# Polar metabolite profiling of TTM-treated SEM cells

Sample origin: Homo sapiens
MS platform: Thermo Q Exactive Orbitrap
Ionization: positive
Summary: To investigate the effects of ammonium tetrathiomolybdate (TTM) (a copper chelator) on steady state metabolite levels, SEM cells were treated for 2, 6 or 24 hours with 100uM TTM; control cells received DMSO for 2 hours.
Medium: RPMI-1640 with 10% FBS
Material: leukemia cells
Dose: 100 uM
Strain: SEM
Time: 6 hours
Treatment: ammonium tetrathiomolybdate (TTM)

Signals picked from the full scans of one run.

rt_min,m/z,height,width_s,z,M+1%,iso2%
12.58,309.046,1.9e5,15,-,-,-
12.58,376.050,1.7e5,39,-,-,-
12.58,331.028,1.5e5,12,-,-,-
12.60,167.082,4.1e5,72,-,-,-
12.60,399.125,9.2e4,26,-,-,-
12.62,364.125,1.5e5,27,-,-,-
12.62,988.650,1.1e5,22,-,-,-
12.64,243.098,9.7e4,63,-,-,-
12.68,988.709,1.3e5,15,-,-,-
12.68,164.007,1.2e5,156,-,-,-
12.68,545.985,9.6e4,19,-,-,-
12.70,545.968,2.3e5,25,-,-,-
12.70,373.039,1.4e5,24,-,-,-
12.72,563.979,1.6e5,22,-,-,-
12.80,133.098,1.6e5,30,-,-,-
12.80,115.087,1.1e5,104,-,-,-
12.80,988.591,1.0e5,8,-,-,-
12.80,456.100,9.9e4,25,-,-,-
12.82,371.094,1.6e5,20,-,-,-
12.84,339.057,3.0e5,13,-,-,-
12.84,278.088,2.7e5,17,-,-,-
12.84,988.765,1.2e5,12,-,-,-
12.84,586.996,1.0e5,26,-,-,-
12.86,333.044,1.6e5,20,-,-,-
12.86,249.072,1.2e5,13,-,-,-
12.88,191.140,9.0e4,67,-,-,-
12.92,259.129,8.7e5,44,1,13,-
12.92,197.093,3.8e5,67,-,-,-
12.92,356.120,9.5e4,17,-,-,-
12.94,405.011,9.7e4,14,-,-,-
12.94,184.109,9.5e4,59,-,-,-
13.08,144.102,3.0e5,32,-,-,-
13.10,161.129,6.1e5,28,1,8,-
13.15,276.994,1.4e5,14,-,-,-
13.19,279.035,1.0e5,15,-,-,-
13.19,710.080,9.3e4,17,-,-,-
13.21,324.093,1.4e5,15,-,-,-
13.21,301.017,1.3e5,17,-,-,-
13.25,356.083,1.9e5,18,-,-,-
13.29,160.076,1.2e5,95,-,-,-
13.29,140.144,9.3e4,105,-,-,-
13.33,227.103,8.7e5,64,-,-,-
13.33,289.140,5.6e5,34,-,-,-
13.33,319.162,1.1e5,24,-,-,-
13.35,331.028,1.7e5,27,-,-,-
13.45,255.098,1.0e5,46,-,-,-
13.51,392.120,9.4e4,21,-,-,-
13.57,228.107,9.2e4,69,-,-,-
13.59,276.072,4.2e5,13,1,11,-
13.59,366.042,3.8e5,15,-,-,-
13.59,257.114,3.6e5,64,1,14,-
13.59,286.056,3.0e5,14,-,-,-
13.59,212.056,2.1e5,15,-,-,-
13.59,287.124,1.6e5,64,-,-,-
13.59,448.365,1.3e5,217,-,-,-
13.59,382.016,9.5e4,14,-,-,-
13.59,492.184,9.2e4,14,-,-,-
13.61,665.131,8.4e5,11,1,23,7
13.61,380.131,5.2e5,13,1,16,-
13.61,194.045,2.8e5,13,-,-,-
13.61,258.061,2.2e5,15,-,-,-
13.61,555.149,1.5e5,15,-,-,-
13.61,425.141,1.1e5,14,-,-,-
13.61,422.037,9.3e4,14,-,-,-
13.67,373.161,1.7e5,32,-,-,-
13.76,317.110,9.5e4,13,-,-,-
13.78,246.182,2.6e5,34,-,-,-
13.78,186.096,1.4e5,31,-,-,-
13.82,130.087,7.5e5,25,1,7,-
13.82,269.100,1.0e5,138,-,-,-
13.86,154.124,1.7e5,33,-,-,-
13.86,317.062,1.4e5,26,-,-,-
13.90,206.093,1.1e5,73,-,-,-
13.90,84.081,9.5e4,32,-,-,-
13.90,129.103,9.1e4,45,-,-,-
13.94,176.092,3.1e5,38,-,-,-
14.00,266.114,9.9e4,43,-,-,-
14.02,275.124,3.4e5,73,-,-,-
14.08,128.071,1.0e5,64,-,-,-
14.16,236.104,1.3e5,59,-,-,-
14.18,189.088,1.9e5,36,-,-,-
14.30,175.111,3.4e5,12,-,-,-
14.30,175.108,1.2e5,11,-,-,-
14.38,116.071,5.1e5,32,-,-,-
14.38,219.098,1.6e5,45,-,-,-
14.40,158.093,8.0e5,32,1,8,-
14.40,130.098,6.3e5,26,-,-,-
14.40,186.197,4.4e5,467,1,16,-
14.40,421.337,1.3e5,396,-,-,-
14.40,203.103,1.2e5,69,-,-,-
14.40,341.219,1.1e5,274,-,-,-
14.40,252.138,1.1e5,227,-,-,-
14.40,272.145,9.9e4,171,-,-,-
14.42,184.125,8.4e5,26,-,-,-
14.42,305.135,2.9e5,25,1,15,-
14.42,184.130,2.7e5,26,-,-,-
14.42,304.031,2.1e5,13,-,-,-
14.42,70.065,1.7e5,35,-,-,-
14.42,112.087,1.6e5,66,-,-,-
14.42,127.098,1.4e5,29,-,-,-
14.42,185.119,1.4e5,14,-,-,-
14.44,386.208,1.1e5,22,-,-,-
14.46,176.117,9.8e5,27,1,8,-
14.46,197.102,6.5e5,25,1,9,-
14.46,175.111,4.6e5,20,-,-,-
14.46,175.113,4.0e5,18,-,-,-
14.46,243.098,3.1e5,27,-,-,-
14.46,185.136,1.2e5,15,-,-,-
14.46,122.085,1.1e5,27,-,-,-
14.46,179.091,9.3e4,24,-,-,-
14.47,253.097,1.4e5,24,-,-,-
14.47,157.109,1.0e5,25,-,-,-
14.47,193.144,1.0e5,398,-,-,-
14.49,138.106,1.7e5,27,-,-,-
14.51,219.083,2.4e5,22,-,-,-
14.51,167.104,1.3e5,25,-,-,-
14.53,207.110,1.8e5,22,-,-,-
14.59,125.038,9.0e4,287,-,-,-
14.69,175.113,2.3e5,15,-,-,-
14.83,367.095,1.1e5,13,-,-,-
14.87,175.128,1.4e5,15,-,-,-
14.87,183.077,1.4e5,49,-,-,-
14.91,189.135,2.1e5,27,-,-,-
15.23,128.954,4.1e5,82,-,-,-
15.25,181.034,9.9e4,41,-,-,-
15.29,179.036,2.2e5,43,-,-,-
15.32,147.077,1.4e5,6,-,-,-
15.44,205.083,1.2e5,43,-,-,-
15.50,128.954,4.6e5,24,-,-,-
15.54,118.065,9.8e4,314,-,-,-
15.70,185.093,5.0e5,6,-,-,-
15.70,147.077,4.0e5,6,-,-,-
15.70,111.056,2.2e5,12,-,-,-
15.70,117.066,1.3e5,7,-,-,-
15.70,127.051,1.3e5,6,-,-,-
15.70,141.066,1.2e5,13,-,-,-
15.72,177.088,1.7e5,6,-,-,-
15.72,104.107,1.7e5,8,-,-,-
15.72,159.077,1.3e5,8,-,-,-
15.72,199.108,1.1e5,8,-,-,-
15.72,129.066,1.1e5,8,-,-,-
15.72,169.098,1.0e5,7,-,-,-
15.72,99.056,9.4e4,105,-,-,-
15.78,123.081,1.2e5,413,-,-,-
15.88,114.075,6.9e5,80,-,-,-
15.88,191.165,2.0e5,507,-,-,-
15.88,96.045,1.4e5,90,-,-,-
15.90,190.051,1.3e5,435,-,-,-
15.90,156.102,9.4e4,371,-,-,-
15.96,152.048,9.0e5,723,-,-,-
15.96,214.228,1.2e5,415,-,-,-
15.96,180.102,9.8e4,64,-,-,-
15.98,153.091,1.0e5,274,-,-,-
16.04,143.082,1.5e5,46,-,-,-
16.04,212.129,1.2e5,86,-,-,-
16.04,277.201,9.6e4,403,-,-,-
16.06,239.140,6.7e5,329,-,-,-
16.06,284.198,5.3e5,59,-,-,-
16.06,147.041,2.2e5,11,-,-,-
16.06,155.107,2.1e5,178,-,-,-
16.06,114.068,9.9e4,70,-,-,-
16.08,205.087,1.3e5,173,-,-,-
16.08,117.139,1.2e5,209,-,-,-
16.08,396.917,1.1e5,231,-,-,-
16.12,254.176,1.1e5,105,-,-,-
16.14,229.200,1.0e5,85,-,-,-
16.14,251.001,9.8e4,173,-,-,-
16.16,240.143,1.0e5,177,-,-,-
16.22,327.009,4.7e5,414,-,-,-
16.22,168.139,3.9e5,182,-,-,-
16.22,193.134,2.3e5,327,-,-,-
16.22,436.344,2.3e5,74,-,-,-
16.22,109.102,1.9e5,299,-,-,-
16.22,244.191,1.8e5,132,-,-,-
16.22,382.878,1.2e5,158,-,-,-
16.26,399.252,1.5e5,168,-,-,-
16.26,150.027,9.1e4,325,-,-,-
16.28,98.072,1.0e5,9,-,-,-
16.30,329.006,4.6e5,402,-,-,-
16.30,279.160,2.8e5,338,-,-,-
16.30,241.155,1.8e5,170,-,-,-
16.30,217.192,9.8e4,49,-,-,-
16.32,276.196,2.8e5,284,-,-,-
16.32,156.139,1.8e5,432,-,-,-
16.32,391.962,1.1e5,207,-,-,-
16.32,273.254,1.1e5,50,-,-,-
16.32,313.177,1.1e5,143,-,-,-
16.32,400.245,1.0e5,48,-,-,-
16.34,172.134,9.8e5,320,1,10,-
16.34,428.277,2.6e5,69,-,-,-
16.34,198.113,1.2e5,128,-,-,-
16.34,199.170,1.2e5,255,-,-,-
16.34,169.134,1.1e5,153,-,-,-
16.34,383.219,9.1e4,70,-,-,-
16.36,226.181,2.4e5,303,-,-,-
16.36,173.118,1.0e5,178,-,-,-
16.40,199.181,1.1e5,412,-,-,-
16.45,139.051,1.5e5,191,-,-,-
16.65,154.991,2.0e5,11,-,-,-
16.65,189.088,1.1e5,7,-,-,-
16.65,174.088,1.0e5,32,-,-,-
16.65,171.077,9.1e4,17,-,-,-
16.71,179.036,1.4e5,39,-,-,-
16.91,180.045,1.9e5,345,-,-,-
16.99,185.093,4.4e5,13,-,-,-
16.99,219.098,1.6e5,12,-,-,-
16.99,201.088,1.5e5,10,-,-,-
16.99,258.111,1.5e5,17,-,-,-
16.99,337.033,9.3e4,11,-,-,-
16.99,203.103,9.1e4,50,-,-,-
17.01,104.107,1.4e5,14,-,-,-
17.03,117.114,1.3e5,97,-,-,-
17.07,336.024,1.0e5,11,-,-,-
17.11,141.051,9.3e4,216,-,-,-
17.31,261.122,9.8e4,162,-,-,-
17.33,147.077,3.3e5,38,-,-,-
17.33,117.066,1.6e5,47,-,-,-
17.33,177.088,1.2e5,50,-,-,-
17.33,219.098,1.1e5,10,-,-,-
17.35,440.945,1.0e5,35,-,-,-
17.35,201.088,9.6e4,6,-,-,-
17.43,98.072,9.0e4,8,-,-,-
17.55,250.052,1.4e5,165,-,-,-
17.65,182.078,9.7e4,219,-,-,-
17.67,375.938,1.4e5,117,-,-,-
17.69,351.938,1.7e5,105,1,18,-
17.71,400.889,1.3e5,212,1,25,-
17.85,452.882,1.7e5,70,-,-,-
17.85,378.902,9.6e4,77,-,-,-
17.87,322.911,1.0e5,177,-,-,-
18.05,143.040,2.3e5,196,-,-,-
18.05,145.170,1.8e5,400,-,-,-
18.05,193.095,9.1e4,55,-,-,-
18.07,374.905,2.2e5,49,1,20,-
18.07,278.904,1.1e5,84,-,-,-
18.07,140.959,1.0e5,49,-,-,-
18.07,218.937,9.2e4,52,-,-,-
18.13,438.843,1.1e5,37,-,-,-
18.15,186.945,2.4e5,14,-,-,-
18.15,161.051,1.2e5,148,-,-,-
18.15,296.927,1.1e5,12,-,-,-
18.15,120.973,1.0e5,29,-,-,-
18.15,164.931,9.5e4,16,-,-,-
18.17,226.937,1.8e5,11,-,-,-
18.17,202.922,1.5e5,14,-,-,-
18.17,202.934,1.5e5,8,-,-,-
18.17,268.894,1.1e5,15,-,-,-
18.19,356.857,1.5e5,11,-,-,-
18.19,105.066,1.2e5,24,-,-,-
18.21,396.850,1.2e5,10,-,-,-
18.21,398.874,1.0e5,11,-,-,-
18.23,464.845,1.0e5,11,-,-,-
18.27,179.036,3.3e5,36,-,-,-
18.27,75.056,1.5e5,199,-,-,-
18.27,129.139,1.4e5,38,-,-,-
18.33,678.771,1.0e5,7,-,-,-
18.33,163.133,1.0e5,410,-,-,-
18.35,158.166,3.3e5,183,-,-,-
18.35,181.034,2.0e5,15,-,-,-
18.37,773.757,1.1e5,7,-,-,-
18.41,257.137,1.3e5,7,-,-,-
18.43,89.108,2.9e5,150,-,-,-
18.44,128.962,7.3e5,23,-,-,-
18.44,162.009,3.8e5,88,-,-,-
18.44,315.937,2.6e5,23,-,-,-
18.44,405.201,1.6e5,20,-,-,-
18.46,273.168,5.8e5,54,-,-,-
18.46,217.105,5.5e5,44,-,-,-
18.46,758.822,3.7e5,20,-,-,-
18.46,169.980,3.1e5,22,-,-,-
18.46,128.937,3.1e5,21,-,-,-
18.46,218.187,2.7e5,264,-,-,-
18.48,762.767,4.2e5,16,-,-,-
18.48,425.288,3.2e5,17,1,45,-
18.48,885.799,2.4e5,20,-,-,-
18.48,180.964,2.2e5,40,-,-,-
18.48,442.902,2.0e5,17,-,-,-
18.48,252.026,1.8e5,8,-,-,-
18.48,149.060,1.6e5,10,-,-,-
18.48,582.341,1.5e5,17,-,-,-
18.48,229.142,1.3e5,8,-,-,-
18.50,519.839,6.5e5,11,-,-,-
18.50,561.830,6.1e5,17,-,-,-
18.50,583.812,5.0e5,15,-,-,-
18.50,751.776,3.9e5,21,-,-,-
18.50,128.941,3.1e5,23,-,-,-
18.50,166.975,2.9e5,26,-,-,-
18.50,299.183,2.2e5,16,-,-,-
18.50,770.315,1.9e5,21,-,-,-
18.50,317.194,1.4e5,20,-,-,-
18.50,112.112,1.1e5,13,-,-,-
18.52,581.840,9.7e5,14,-,-,-
18.52,729.795,7.2e5,16,-,-,-
18.52,550.840,7.1e5,14,-,-,-
18.52,499.829,5.8e5,14,-,-,-
18.52,932.706,5.6e5,16,-,-,-
18.52,539.849,4.8e5,13,-,-,-
18.52,709.786,4.8e5,10,-,-,-
18.52,435.856,4.6e5,8,-,-,-
18.52,128.945,4.6e5,11,-,-,-
18.52,342.898,4.3e5,20,-,-,-
18.52,236.934,4.2e5,10,-,-,-
18.52,128.965,4.1e5,11,-,-,-
18.52,497.857,3.0e5,16,-,-,-
18.52,638.798,2.7e5,13,-,-,-
18.52,209.973,2.7e5,17,-,-,-
18.52,84.964,2.2e5,13,-,-,-
18.52,666.323,2.2e5,6,-,-,-
18.52,689.775,2.2e5,20,-,-,-
18.52,750.305,2.1e5,21,-,-,-
18.52,250.178,2.0e5,32,-,-,-
18.52,812.307,1.9e5,20,-,-,-
18.52,316.907,1.9e5,15,-,-,-
18.52,319.896,1.6e5,14,-,-,-
18.52,147.169,1.3e5,26,-,-,-
18.52,130.677,1.1e5,13,-,-,-
18.54,610.867,8.9e5,21,-,-,-
18.54,623.831,8.5e5,16,-,-,-
18.54,718.804,8.4e5,18,1,14,-
18.54,853.796,8.2e5,15,-,-,-
18.54,769.813,7.9e5,20,-,-,-
18.54,603.822,6.8e5,17,-,-,-
18.54,212.033,6.6e5,25,-,-,-
18.54,866.763,6.1e5,20,-,-,-
18.54,408.871,6.0e5,21,-,-,-
18.54,740.786,5.6e5,8,-,-,-
18.54,813.778,5.6e5,20,-,-,-
18.54,950.742,5.3e5,17,-,-,-
18.54,875.778,5.3e5,18,-,-,-
18.54,601.849,4.4e5,17,-,-,-
18.54,824.768,3.6e5,23,-,-,-
18.54,422.886,3.2e5,23,-,-,-
18.54,477.848,3.2e5,11,-,-,-
18.54,213.147,3.0e5,18,-,-,-
18.54,939.753,2.9e5,16,-,-,-
18.54,908.750,2.8e5,16,-,-,-
18.54,572.853,2.6e5,11,-,-,-
18.54,708.314,2.5e5,16,2,58,-
18.54,448.864,2.5e5,11,-,-,-
18.54,739.315,2.4e5,14,-,-,-
18.54,248.932,2.4e5,23,-,-,-
18.54,862.813,2.3e5,20,-,-,-
18.54,104.993,2.2e5,25,-,-,-
18.54,837.731,2.1e5,14,-,-,-
18.54,157.084,1.9e5,29,-,-,-
18.54,876.279,1.9e5,5,-,-,-
18.54,845.279,1.8e5,26,-,-,-
18.54,70.754,1.8e5,18,-,-,-
18.54,73.196,1.6e5,17,-,-,-
18.54,73.197,1.6e5,16,-,-,-
18.54,274.172,1.2e5,9,-,-,-
18.56,665.822,9.1e5,16,-,-,-
18.56,634.822,9.0e5,13,-,-,-
18.56,685.831,8.9e5,16,-,-,-
18.56,398.886,8.6e5,18,-,-,-
18.56,833.788,8.0e5,15,-,-,-
18.56,656.804,7.8e5,11,-,-,-
18.56,643.839,6.8e5,18,-,-,-
18.56,848.722,6.3e5,11,-,-,-
18.56,667.795,6.2e5,14,-,-,-
18.56,990.761,5.6e5,17,-,-,-
18.56,466.843,5.6e5,15,-,-,-
18.56,855.768,5.1e5,20,-,-,-
18.56,917.769,5.0e5,21,-,-,-
18.56,104.009,4.9e5,23,-,-,-
18.56,910.724,4.6e5,10,-,-,-
18.56,886.767,4.2e5,20,-,-,-
18.56,870.704,3.7e5,17,-,-,-
18.56,356.914,3.6e5,18,-,-,-
18.56,781.306,3.4e5,9,-,-,-
18.56,331.210,3.4e5,37,-,-,-
18.56,700.769,3.0e5,21,-,-,-
18.56,711.758,2.9e5,18,-,-,-
18.56,261.131,2.8e5,38,-,-,-
18.56,697.324,2.5e5,15,-,-,-
18.56,834.288,2.4e5,13,-,-,-
18.56,593.332,2.4e5,8,-,-,-
18.56,677.314,2.3e5,20,-,-,-
18.56,656.833,2.2e5,21,-,-,-
18.56,70.753,1.9e5,17,-,-,-
18.56,72.757,1.8e5,18,-,-,-
18.56,75.201,1.7e5,18,-,-,-
18.56,72.758,1.6e5,18,-,-,-
18.56,898.261,1.6e5,9,-,-,-
18.56,678.771,1.6e5,15,-,-,-
18.56,77.642,1.5e5,18,-,-,-
18.56,75.200,1.4e5,17,-,-,-
18.56,70.315,1.3e5,18,-,-,-
18.58,811.804,1.0e6,9,-,-,-
18.58,302.906,9.3e5,18,-,-,-
18.58,791.796,9.1e5,15,-,-,-
18.58,541.821,8.2e5,18,-,-,-
18.58,612.839,7.5e5,18,2,45,-
18.58,727.823,7.4e5,20,-,-,-
18.58,954.687,7.1e5,15,-,-,-
18.58,771.786,6.4e5,11,-,-,-
18.58,864.787,6.3e5,18,2,55,-
18.58,605.793,6.2e5,17,-,-,-
18.58,316.921,6.2e5,21,-,-,-
18.58,645.813,6.0e5,15,-,-,-
